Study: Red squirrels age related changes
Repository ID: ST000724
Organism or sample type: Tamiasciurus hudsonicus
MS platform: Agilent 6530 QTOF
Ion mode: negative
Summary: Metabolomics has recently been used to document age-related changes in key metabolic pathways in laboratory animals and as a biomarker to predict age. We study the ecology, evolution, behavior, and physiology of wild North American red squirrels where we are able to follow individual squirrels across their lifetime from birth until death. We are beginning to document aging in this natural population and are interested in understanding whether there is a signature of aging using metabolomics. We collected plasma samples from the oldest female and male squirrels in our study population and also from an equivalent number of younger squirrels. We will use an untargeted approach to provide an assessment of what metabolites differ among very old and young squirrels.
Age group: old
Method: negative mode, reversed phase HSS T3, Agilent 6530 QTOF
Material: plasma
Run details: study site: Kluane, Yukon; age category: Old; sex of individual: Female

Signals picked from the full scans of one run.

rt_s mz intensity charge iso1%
33 248.960 2.0e5 1 4
33 316.948 2.0e5 1 5
33 452.924 1.6e5 1 8
33 384.936 1.5e5 1 6
33 588.899 1.5e5 1 11
33 520.912 1.5e5 1 8
33 656.887 9.9e4 1 12
33 724.875 9.1e4 - -
33 180.972 7.2e4 1 3
33 826.856 2.6e4 - -
33 604.873 2.0e4 - -
33 536.885 1.8e4 - -
33 468.897 1.5e4 - -
33 400.910 9.5e3 - -
33 861.853 8.6e3 - -
33 112.986 3.2e5 1 2
33 332.922 7.6e3 - -
34 306.919 7.0e4 - -
34 238.931 6.2e4 - -
34 374.906 4.2e4 - -
34 578.870 2.5e4 - -
34 308.916 2.2e4 - -
34 240.929 2.0e4 - -
34 646.856 1.5e4 - -
34 376.903 1.5e4 - -
34 580.866 9.4e3 - -
35 102.957 6.5e4 - -
35 228.902 3.0e4 - -
35 104.954 1.9e4 - -
35 230.899 1.9e4 - -
35 354.848 1.6e4 - -
35 170.943 1.5e4 - -
35 356.845 1.5e4 - -
35 482.791 1.0e4 - -
35 422.836 1.0e4 - -
35 414.804 1.0e4 - -
35 550.778 9.1e3 - -
35 540.749 8.0e3 - -
35 480.793 7.8e3 - -
35 286.861 3.7e4 - -
35 288.858 3.4e4 - -
35 218.874 1.7e4 - -
35 220.871 1.5e4 - -
35 346.816 1.2e4 - -
35 290.855 1.1e4 - -
35 344.820 9.9e3 - -
35 160.915 7.7e3 - -
36 276.833 2.6e4 - -
36 280.826 1.6e4 - -
39 157.036 5.0e4 - -
39 315.092 1.5e4 - -
39 955.971 9.5e3 1 23
40 135.030 1.5e5 1 5
40 179.056 3.7e4 - -
40 225.061 1.3e4 - -
40 130.062 1.2e4 - -
41 133.014 2.2e5 - -
41 254.982 8.2e4 1 9
41 377.086 4.1e4 - -
41 264.059 1.5e4 1 17
41 115.004 1.2e4 - -
41 435.045 1.0e4 - -
41 119.035 1.0e4 - -
41 243.061 1.0e4 - -
41 190.973 1.0e4 - -
41 149.045 9.3e3 - -
41 160.841 9.0e3 - -
41 285.083 8.5e3 - -
41 286.043 8.3e3 - -
41 343.999 8.1e3 - -
41 162.838 7.8e3 - -
41 197.807 5.4e4 1 2
41 195.811 4.6e4 1 2
41 144.030 1.8e4 - -
41 167.020 1.4e4 - -
41 146.048 1.2e4 - -
42 105.019 2.5e4 1 3
43 145.014 1.3e5 - -
43 101.024 2.1e4 1 6
43 134.010 4.6e4 - -
43 202.973 2.2e4 - -
43 224.956 1.7e4 - -
43 87.009 1.5e4 1 4
43 115.999 1.4e4 - -
43 306.058 9.3e3 - -
43 204.971 9.1e3 - -
43 282.913 8.1e3 - -
43 314.073 7.9e3 - -
44 279.038 3.8e4 1 12
44 175.024 3.3e4 - -
44 378.079 1.3e4 - -
45 191.018 1.1e4 - -
48 96.960 8.3e3 - -
49 112.986 8.2e3 - -
52 146.982 3.5e4 1 5
52 208.973 2.0e4 - -
54 126.960 9.2e3 - -
55 127.996 1.7e5 1 7
55 144.975 6.1e4 - -
55 240.007 1.7e4 1 15
55 100.988 1.1e4 1 7
55 256.986 8.9e3 - -
55 308.057 8.5e3 1 16
57 243.020 1.1e4 1 11
57 372.065 8.5e3 1 26
58 174.984 2.3e4 - -
58 280.998 1.4e4 1 12
59 278.998 4.3e4 - -
59 88.990 9.6e5 1 3
59 179.015 7.6e4 - -
59 150.986 3.2e4 1 7
59 180.023 1.0e4 - -
61 146.983 1.6e4 - -
62 205.035 9.1e3 - -
63 115.004 3.9e4 - -
63 191.020 1.0e4 - -
64 157.012 1.2e4 1 7
65 88.990 3.4e4 - -
67 135.031 2.0e4 - -
70 197.807 8.1e3 - -
72 236.968 1.5e4 - -
72 277.860 7.9e3 1 9
73 128.035 6.8e4 1 6
73 372.104 9.2e3 1 19
76 115.003 2.1e4 1 5
77 151.026 4.2e4 1 7
80 174.977 9.5e3 - -
80 117.019 2.9e5 1 5
80 180.066 8.0e4 1 10
80 424.136 2.2e4 1 21
81 279.039 1.2e5 1 11
81 257.028 2.5e4 1 11
81 73.030 1.8e4 1 6
81 361.090 2.0e4 1 16
82 209.012 1.9e4 1 8
83 243.062 3.1e4 1 8
83 289.067 2.3e4 1 13
84 189.040 1.2e4 1 10
87 222.989 8.2e3 1 10
88 130.050 1.7e4 - -
89 160.998 1.1e4 - -
90 160.842 1.4e4 - -
92 229.069 2.6e4 - -
92 161.044 2.0e4 - -
92 103.040 6.4e4 1 5
92 171.027 1.6e4 - -
94 162.839 1.3e4 - -
97 130.087 7.6e4 1 7
97 215.037 1.9e4 1 9
98 263.044 1.5e4 1 14
98 198.074 1.1e4 1 12
103 129.060 8.6e4 - -
105 103.040 1.3e4 - -
112 267.074 1.4e5 1 12
112 303.050 2.6e4 1 13
112 535.155 8.7e3 1 28
113 335.061 1.1e4 1 14
115 160.044 1.9e4 - -
127 131.035 1.4e4 1 7
128 145.051 9.9e3 1 12
134 207.076 1.5e4 1 12
141 115.040 6.9e4 - -
151 293.055 1.1e4 - -
153 232.059 2.3e4 1 15
154 351.132 1.2e4 1 26
154 222.030 7.5e3 1 16
154 683.265 7.5e3 1 42
154 164.071 2.1e5 1 10
154 188.986 1.1e5 1 7
155 117.055 1.0e4 1 9
157 144.066 7.6e4 1 8
173 136.991 2.3e4 1 4
184 117.056 3.1e4 1 7
203 218.103 5.0e4 1 12
216 117.056 5.4e4 1 6
217 253.119 1.0e4 1 15
218 212.002 7.8e3 - -
220 145.050 9.5e4 1 7
221 409.167 5.5e4 1 25
221 407.172 4.1e4 1 27
221 239.059 1.9e4 1 16
221 429.155 1.6e4 1 28
221 261.041 1.1e4 1 16
221 203.083 2.4e5 1 14
221 431.149 1.9e4 1 29
222 271.070 1.4e4 1 16
235 181.050 4.9e4 1 10
236 311.077 2.3e4 1 16
237 254.081 3.7e4 1 14
237 218.105 2.7e4 1 14
241 156.066 1.0e4 - -
246 285.062 2.4e4 1 14
251 190.054 1.5e4 1 10
258 258.992 5.1e4 1 11
259 215.002 1.7e4 1 13
269 129.056 2.1e5 1 7
269 197.042 1.1e4 1 12
284 242.997 2.9e4 1 10
291 158.082 9.3e3 1 11
292 197.043 1.4e4 1 10
